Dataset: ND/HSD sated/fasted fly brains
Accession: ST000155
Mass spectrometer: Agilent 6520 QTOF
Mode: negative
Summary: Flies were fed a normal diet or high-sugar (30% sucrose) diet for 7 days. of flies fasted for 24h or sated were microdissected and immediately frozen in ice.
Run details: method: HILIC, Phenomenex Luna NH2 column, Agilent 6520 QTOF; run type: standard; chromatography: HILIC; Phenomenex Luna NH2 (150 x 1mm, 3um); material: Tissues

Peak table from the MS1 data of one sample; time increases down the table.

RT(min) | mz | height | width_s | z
1.87 | 346.876 | 7.7e2 | 12 | -
1.87 | 330.988 | 6.0e2 | 12 | -
1.87 | 281.249 | 5.1e2 | 15 | -
1.89 | 287.911 | 1.1e3 | 19 | -
1.89 | 629.559 | 1.0e3 | 26 | -
1.89 | 209.934 | 7.1e2 | 19 | -
1.89 | 134.972 | 5.9e2 | 11 | -
1.89 | 272.879 | 5.9e2 | 12 | -
1.89 | 280.986 | 5.4e2 | 20 | -
1.90 | 192.070 | 6.8e2 | 20 | -
1.90 | 369.103 | 6.2e2 | 11 | -
1.92 | 270.887 | 1.2e3 | 9 | -
1.92 | 268.901 | 1.1e3 | 8 | -
1.92 | 318.149 | 5.4e2 | 17 | -
1.94 | 214.914 | 1.1e3 | 21 | -
1.94 | 293.892 | 9.3e2 | 11 | -
1.94 | 196.903 | 8.2e2 | 13 | -
1.94 | 951.577 | 8.2e2 | 17 | 1
1.94 | 336.897 | 7.1e2 | 13 | -
1.94 | 651.604 | 7.1e2 | 21 | -
1.94 | 334.143 | 6.9e2 | 22 | -
1.94 | 274.054 | 6.8e2 | 9 | -
1.94 | 176.982 | 5.8e2 | 13 | -
1.95 | 622.325 | 5.0e2 | 27 | -
1.97 | 138.940 | 7.2e2 | 20 | -
1.97 | 246.940 | 7.0e2 | 10 | -
1.99 | 61.988 | 5.8e2 | 14 | -
1.99 | 691.397 | 5.0e2 | 17 | -
2.00 | 350.304 | 1.0e3 | 12 | -
2.00 | 98.952 | 5.1e2 | 13 | -
2.02 | 137.935 | 5.0e2 | 23 | -
2.02 | 68.995 | 4.8e2 | 11 | -
2.04 | 212.915 | 6.6e2 | 15 | -
2.04 | 374.299 | 5.2e2 | 14 | -
2.05 | 268.902 | 5.5e2 | 13 | -
2.07 | 405.310 | 7.1e2 | 20 | -
2.09 | 621.318 | 1.2e3 | 28 | -
2.09 | 114.926 | 9.7e2 | 13 | -
2.09 | 595.541 | 8.5e2 | 19 | 1
2.09 | 420.284 | 5.2e2 | 15 | -
2.09 | 374.295 | 5.2e2 | 16 | -
2.10 | 398.330 | 6.2e2 | 19 | -
2.10 | 651.602 | 5.8e2 | 21 | -
2.12 | 243.180 | 9.1e2 | 14 | -
2.12 | 602.530 | 6.2e2 | 16 | -
2.12 | 287.908 | 6.0e2 | 15 | -
2.12 | 655.414 | 5.6e2 | 7 | -
2.12 | 362.288 | 5.5e2 | 31 | -
2.15 | 141.015 | 5.7e2 | 20 | -
2.15 | 152.033 | 5.5e2 | 25 | -
2.15 | 953.573 | 5.0e2 | 21 | -
2.17 | 372.304 | 1.2e3 | 29 | -
2.17 | 223.133 | 8.8e2 | 14 | -
2.17 | 234.918 | 7.0e2 | 13 | -
2.17 | 623.318 | 5.8e2 | 34 | -
2.17 | 356.849 | 4.9e2 | 15 | -
2.19 | 535.522 | 1.0e3 | 15 | -
2.20 | 364.357 | 9.2e2 | 23 | -
2.22 | 352.319 | 9.9e2 | 29 | -
2.22 | 586.346 | 6.8e2 | 17 | -
2.24 | 388.816 | 7.3e2 | 28 | -
2.25 | 591.583 | 9.2e2 | 36 | -
2.25 | 536.523 | 6.1e2 | 20 | -
2.25 | 1003.929 | 5.3e2 | 6 | -
2.27 | 310.310 | 6.8e2 | 20 | -
2.29 | 335.313 | 5.2e2 | 8 | -
2.30 | 564.558 | 6.6e2 | 13 | -
2.30 | 272.881 | 6.0e2 | 8 | -
2.32 | 339.338 | 5.5e2 | 5 | -
2.34 | 288.907 | 1.2e3 | 7 | -
2.34 | 284.266 | 7.8e2 | 45 | -
2.37 | 412.341 | 7.0e2 | 6 | -
2.39 | 212.074 | 1.2e3 | 31 | -
2.40 | 348.322 | 6.1e2 | 8 | -
2.42 | 212.909 | 1.0e3 | 12 | -
2.42 | 535.517 | 6.5e2 | 13 | -
2.44 | 368.322 | 1.1e3 | 13 | -
2.44 | 585.338 | 7.0e2 | 9 | -
2.44 | 90.986 | 5.7e2 | 9 | -
2.45 | 1010.026 | 1.2e3 | 14 | 1
2.45 | 430.833 | 1.2e3 | 11 | -
2.45 | 994.029 | 1.2e3 | 16 | -
2.45 | 249.024 | 1.2e3 | 16 | -
2.45 | 855.979 | 1.1e3 | 14 | -
2.45 | 188.971 | 1.0e3 | 13 | -
2.45 | 1036.056 | 1.0e3 | 13 | -
2.45 | 281.246 | 9.9e2 | 19 | -
2.45 | 117.000 | 9.8e2 | 13 | -
2.45 | 605.998 | 9.1e2 | 10 | -
2.45 | 196.993 | 8.3e2 | 11 | -
2.45 | 1008.030 | 8.1e2 | 13 | -
2.45 | 254.903 | 7.9e2 | 7 | -
2.45 | 581.958 | 6.9e2 | 16 | -
2.45 | 1024.009 | 6.6e2 | 8 | -
2.45 | 815.486 | 6.0e2 | 8 | -
2.45 | 1078.125 | 5.9e2 | 27 | -
2.45 | 550.767 | 5.8e2 | 5 | -
2.45 | 436.280 | 5.7e2 | 12 | -
2.45 | 857.979 | 5.5e2 | 12 | -
2.45 | 627.553 | 5.4e2 | 13 | -
2.45 | 512.790 | 5.4e2 | 5 | -
2.47 | 896.014 | 1.0e3 | 17 | -
2.47 | 390.816 | 1.0e3 | 16 | -
2.47 | 345.015 | 1.0e3 | 11 | -
2.47 | 200.988 | 9.6e2 | 10 | -
2.47 | 709.937 | 8.7e2 | 26 | -
2.47 | 408.821 | 8.5e2 | 9 | -
2.47 | 306.902 | 7.4e2 | 9 | -
2.47 | 158.125 | 6.9e2 | 23 | -
2.47 | 68.996 | 6.8e2 | 18 | -
2.47 | 330.848 | 6.7e2 | 10 | -
2.47 | 348.856 | 6.3e2 | 10 | -
2.47 | 450.781 | 6.2e2 | 5 | -
2.47 | 241.214 | 5.3e2 | 43 | -
2.47 | 115.040 | 4.9e2 | 27 | -
2.49 | 177.043 | 1.2e3 | 8 | -
2.49 | 345.010 | 1.1e3 | 11 | -
2.49 | 490.799 | 9.7e2 | 11 | -
2.49 | 591.578 | 6.5e2 | 8 | -
2.49 | 404.980 | 6.3e2 | 10 | -
2.49 | 275.104 | 5.8e2 | 11 | -
2.49 | 150.066 | 5.7e2 | 9 | -
2.49 | 272.877 | 5.4e2 | 18 | -
2.50 | 390.963 | 1.1e3 | 10 | -
2.50 | 199.170 | 1.1e3 | 50 | -
2.50 | 374.847 | 8.7e2 | 10 | -
2.50 | 239.004 | 6.4e2 | 6 | -
2.50 | 314.877 | 6.1e2 | 6 | -
2.50 | 134.972 | 5.9e2 | 16 | -
2.50 | 187.097 | 4.9e2 | 8 | -
2.52 | 116.928 | 1.1e3 | 12 | -
2.52 | 116.959 | 1.1e3 | 12 | -
2.52 | 311.902 | 1.0e3 | 9 | -
2.52 | 175.162 | 5.7e2 | 15 | -
2.52 | 322.275 | 4.9e2 | 10 | -
2.54 | 372.869 | 1.2e3 | 10 | -
2.54 | 419.005 | 5.2e2 | 11 | -
2.54 | 358.876 | 4.9e2 | 5 | -
2.54 | 356.852 | 4.9e2 | 16 | -
2.55 | 866.006 | 1.1e3 | 15 | 1
2.55 | 312.896 | 1.1e3 | 13 | -
2.55 | 256.235 | 9.4e2 | 18 | -
2.55 | 233.043 | 8.5e2 | 10 | -
2.55 | 1003.926 | 8.4e2 | 14 | -
2.55 | 417.077 | 6.7e2 | 22 | -
2.55 | 309.088 | 6.6e2 | 11 | -
2.55 | 1018.984 | 6.5e2 | 11 | -
2.55 | 185.153 | 5.9e2 | 21 | -
2.55 | 256.960 | 5.5e2 | 10 | -
2.55 | 728.999 | 5.3e2 | 12 | -
2.55 | 388.820 | 4.9e2 | 9 | -
2.57 | 130.087 | 6.3e2 | 9 | -
2.57 | 915.988 | 6.3e2 | 12 | -
2.57 | 416.088 | 5.7e2 | 11 | -
2.57 | 335.902 | 5.4e2 | 5 | -
2.57 | 271.878 | 4.9e2 | 21 | -
2.59 | 271.157 | 1.0e3 | 7 | -
2.59 | 227.200 | 9.5e2 | 32 | -
2.59 | 214.912 | 8.4e2 | 19 | -
2.59 | 1036.069 | 7.3e2 | 14 | -
2.60 | 138.018 | 7.6e2 | 4 | -
2.60 | 195.030 | 7.3e2 | 17 | -
2.60 | 158.126 | 5.0e2 | 7 | -
2.62 | 129.091 | 8.4e2 | 21 | -
2.62 | 302.268 | 7.2e2 | 9 | -
2.62 | 248.175 | 6.9e2 | 6 | -
2.62 | 388.814 | 6.4e2 | 20 | -
2.62 | 386.815 | 5.8e2 | 5 | -
2.64 | 264.160 | 7.6e2 | 13 | -
2.64 | 319.151 | 5.1e2 | 38 | -
2.65 | 333.132 | 5.5e2 | 20 | -
2.69 | 305.081 | 7.5e2 | 4 | -
2.70 | 272.881 | 7.7e2 | 24 | -
2.70 | 110.975 | 7.4e2 | 8 | -
2.72 | 241.218 | 6.0e2 | 35 | -
2.72 | 435.082 | 5.6e2 | 10 | -
2.75 | 129.094 | 5.6e2 | 8 | -
2.75 | 209.932 | 5.5e2 | 13 | -
2.77 | 137.936 | 5.2e2 | 21 | -
2.77 | 881.023 | 5.0e2 | 26 | -
2.79 | 193.053 | 1.1e3 | 9 | -
2.79 | 212.913 | 7.0e2 | 26 | -
2.80 | 256.238 | 7.3e2 | 9 | -
2.80 | 241.214 | 5.0e2 | 18 | -
2.82 | 253.017 | 6.5e2 | 14 | -
2.82 | 287.056 | 6.0e2 | 10 | -
2.82 | 196.904 | 5.8e2 | 18 | -
2.82 | 233.045 | 5.1e2 | 12 | -
2.85 | 284.265 | 5.7e2 | 28 | -
2.87 | 336.898 | 1.2e3 | 37 | -
2.89 | 192.904 | 1.2e3 | 11 | -
2.89 | 287.909 | 8.0e2 | 12 | -
2.89 | 827.987 | 4.9e2 | 17 | -
2.90 | 177.041 | 9.8e2 | 37 | -
2.90 | 281.250 | 5.3e2 | 19 | -
2.92 | 281.247 | 6.9e2 | 15 | -
2.94 | 286.102 | 4.9e2 | 9 | -
2.95 | 305.080 | 1.1e3 | 8 | -
2.95 | 256.091 | 6.1e2 | 12 | -
2.97 | 1042.042 | 8.6e2 | 26 | -
